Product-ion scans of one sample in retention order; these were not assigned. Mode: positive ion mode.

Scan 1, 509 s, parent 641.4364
strong (>30%): 641.437
weak (<5%): 325.197

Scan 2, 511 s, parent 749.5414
strong (>30%): 749.540
medium (5-30%): 184.074 365.141 389.305 605.542 746.500 747.466 747.559

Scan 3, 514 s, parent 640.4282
strong (>30%): 640.429
weak (<5%): 337.104 369.229 590.379 637.452

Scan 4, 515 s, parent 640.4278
strong (>30%): 640.428
weak (<5%): 80.948 325.199 337.104 399.247 604.393 637.426 638.429

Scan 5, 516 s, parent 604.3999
strong (>30%): 604.400
medium (5-30%): 239.020 365.140 602.394

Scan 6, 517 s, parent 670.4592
strong (>30%): 670.459
weak (<5%): 303.167 337.111 485.350 640.418 667.085 667.398 667.462 667.511 667.881 668.394 668.455 668.503

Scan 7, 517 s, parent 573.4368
strong (>30%): 573.435
medium (5-30%): 337.104
weak (<5%): 515.312 570.454 571.424

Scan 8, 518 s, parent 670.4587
strong (>30%): 670.458
weak (<5%): 175.135 337.106 667.384 667.504 667.904 668.443

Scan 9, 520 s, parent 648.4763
strong (>30%): 337.107
medium (5-30%): 87.044 99.082 108.087 117.091 175.133 338.112 645.471
weak (<5%): 157.126 233.176

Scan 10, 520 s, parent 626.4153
strong (>30%): 623.036 626.414
medium (5-30%): 541.013 624.038
weak (<5%): 456.994 478.998 540.012 559.023 603.410 622.033

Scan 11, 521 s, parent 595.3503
strong (>30%): 595.350
medium (5-30%): 539.287
weak (<5%): 261.121 465.211 466.211 483.221 493.283 521.279 540.295 541.296 592.529 593.347 593.424

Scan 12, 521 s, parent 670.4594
strong (>30%): 670.460
weak (<5%): 407.206 617.307

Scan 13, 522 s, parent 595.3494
strong (>30%): 537.268 593.333
medium (5-30%): 337.106 407.131 463.196 538.285 595.342
weak (<5%): 261.038 481.199 592.392 593.701

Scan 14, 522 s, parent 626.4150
strong (>30%): 623.037
medium (5-30%): 541.013 624.037 626.414
weak (<5%): 477.992 478.999 540.010 559.025 603.413 622.040

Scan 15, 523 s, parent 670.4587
strong (>30%): 670.459
weak (<5%): 407.207 617.308 667.077 667.434

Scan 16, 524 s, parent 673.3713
strong (>30%): 670.458 670.961 671.462
medium (5-30%): 407.208 669.953 673.370

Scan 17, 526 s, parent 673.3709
strong (>30%): 669.951 670.455 670.959 671.458
medium (5-30%): 669.449
weak (<5%): 233.083

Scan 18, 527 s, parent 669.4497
strong (>30%): 669.449
weak (<5%): 233.086 459.326 666.506 666.746 667.079 667.410 667.461 667.510 667.885

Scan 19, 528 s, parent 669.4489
strong (>30%): 669.449
weak (<5%): 187.023 215.019 311.301 387.244 619.407 652.412 666.497 666.750 667.077 667.415 667.462 667.506

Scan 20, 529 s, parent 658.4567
strong (>30%): 655.434 655.935 656.436
medium (5-30%): 99.083 115.075 305.162 311.181 329.192 387.233 388.245 445.273 503.307 561.367 632.428 633.439 637.718 656.084 656.945

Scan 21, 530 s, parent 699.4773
strong (>30%): 699.478
weak (<5%): 135.117 184.073 186.125 279.268 337.103 339.289 340.300 351.224 380.244 438.292 447.293 467.311 467.815 561.359 622.408 679.456 695.961 696.465 696.954 697.518

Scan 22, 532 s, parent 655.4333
strong (>30%): 655.433
medium (5-30%): 337.105 338.110 632.432
weak (<5%): 184.890 311.188 339.111 632.929 633.445 653.433 653.484

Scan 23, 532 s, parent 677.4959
strong (>30%): 337.105 365.138
medium (5-30%): 108.086 115.076 117.092 175.133 233.173 338.110 366.143 674.452 675.494
weak (<5%): 87.043 99.079 157.124 159.143 251.186 309.225 623.345

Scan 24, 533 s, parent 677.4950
strong (>30%): 117.091 337.107 365.137
medium (5-30%): 87.045 99.079 101.097 108.087 115.075 157.123 175.132 233.175 338.109 366.142 367.274 675.437 675.484
weak (<5%): 176.140 309.234 609.987

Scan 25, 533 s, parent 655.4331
strong (>30%): 655.434
medium (5-30%): 337.106 338.109
weak (<5%): 339.108 632.433 632.930 633.447 652.456 653.454

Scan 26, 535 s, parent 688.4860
strong (>30%): 117.092 175.134 186.124 233.177 313.200 331.209 389.255 447.294 448.299 505.335 563.379 621.419 679.466
medium (5-30%): 81.032 99.081 101.097 115.076 157.122 215.146 273.164 291.215 371.241 387.233 390.252 429.286 445.277 503.316 506.340 507.338 561.359 564.377 619.409 622.422 633.160 634.155 680.465

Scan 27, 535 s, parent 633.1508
strong (>30%): 633.151
weak (<5%): 73.049 115.076 223.065 225.061 281.053 282.055 285.012 299.062 300.060 301.060 334.203 337.102 343.023 355.073 356.073 357.067 358.069 362.027 602.434 630.401 631.423 631.473

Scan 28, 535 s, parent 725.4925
strong (>30%): 725.493
medium (5-30%): 184.075 593.322 681.496 699.978 723.393 723.498 723.606
weak (<5%): 107.088 133.087 164.008 337.107 380.252 389.124 505.342 699.483

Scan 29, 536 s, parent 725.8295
strong (>30%): 725.830
medium (5-30%): 184.076 337.103 621.323 699.477 699.979 723.393
weak (<5%): 279.270 538.487 681.493 723.522 723.991

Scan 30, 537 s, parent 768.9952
strong (>30%): 184.075 768.995
weak (<5%): 117.093 125.003 184.891 365.132 699.482 766.523

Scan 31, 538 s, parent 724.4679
strong (>30%): 724.468
weak (<5%): 99.077 371.246 593.333 621.324 681.479 721.481 722.470 722.612

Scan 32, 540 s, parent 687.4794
strong (>30%): 115.076 684.452 684.953 685.455
medium (5-30%): 117.091 157.124 185.119 255.162 311.181 387.237 388.240 389.258 445.279 447.293 485.312 503.320 505.333 517.355 559.343 561.367 619.402 677.449 685.965 687.484
weak (<5%): 137.109 156.098 504.332 661.950

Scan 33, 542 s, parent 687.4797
strong (>30%): 684.453 684.957 685.458
medium (5-30%): 661.452 661.958 685.960
weak (<5%): 115.076 173.116 175.131 387.234 389.246 445.288 662.460 684.344

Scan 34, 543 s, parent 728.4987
strong (>30%): 728.499
medium (5-30%): 184.074 724.967 725.494 725.830 726.165 726.498
weak (<5%): 337.111 702.457 724.818 725.148 725.974 726.837

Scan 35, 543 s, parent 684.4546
strong (>30%): 684.454
medium (5-30%): 661.454 680.943 681.442
weak (<5%): 277.006 295.007 313.020 338.112 365.130 658.432 661.973 662.450 662.955 680.435 681.948 682.446 682.948

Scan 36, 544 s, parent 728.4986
strong (>30%): 728.499
medium (5-30%): 725.498 725.832 726.167
weak (<5%): 184.075 724.968 725.968 726.497 726.830

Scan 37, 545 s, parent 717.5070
strong (>30%): 117.092 157.103 175.134 184.074 233.176 371.242 389.253 447.291 467.309 505.337 563.379 621.422 679.461
medium (5-30%): 81.034 115.077 157.122 186.125 255.158 313.199 331.215 380.244 390.261 409.268 429.281 438.287 438.790 445.279 448.297 487.326 496.326 506.342 525.351 564.383 619.404 622.419 680.468

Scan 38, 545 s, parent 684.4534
strong (>30%): 684.453
medium (5-30%): 661.459 680.945 681.442 681.946
weak (<5%): 115.077 117.092 157.122 242.850 632.438 658.419 661.955 662.456 682.444

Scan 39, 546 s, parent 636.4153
strong (>30%): 636.413
medium (5-30%): 325.206 634.152
weak (<5%): 333.206 633.439 634.444

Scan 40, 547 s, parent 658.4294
strong (>30%): 658.431
medium (5-30%): 655.449 655.939

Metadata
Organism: Homo sapiens
Acquired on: maXis
Study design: Pregnant participants took a probiotic supplement intended to promote a vaginal microbiome associated with lower risk of spontaneous preterm birth. Vaginal swabs, rectal swabs and urine were collected before and after supplementation and profiled by untargeted LC-MS/MS.
Clinical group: pregnant
Method: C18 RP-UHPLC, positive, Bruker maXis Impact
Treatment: after probiotic supplement
Material: rectal swab
Title: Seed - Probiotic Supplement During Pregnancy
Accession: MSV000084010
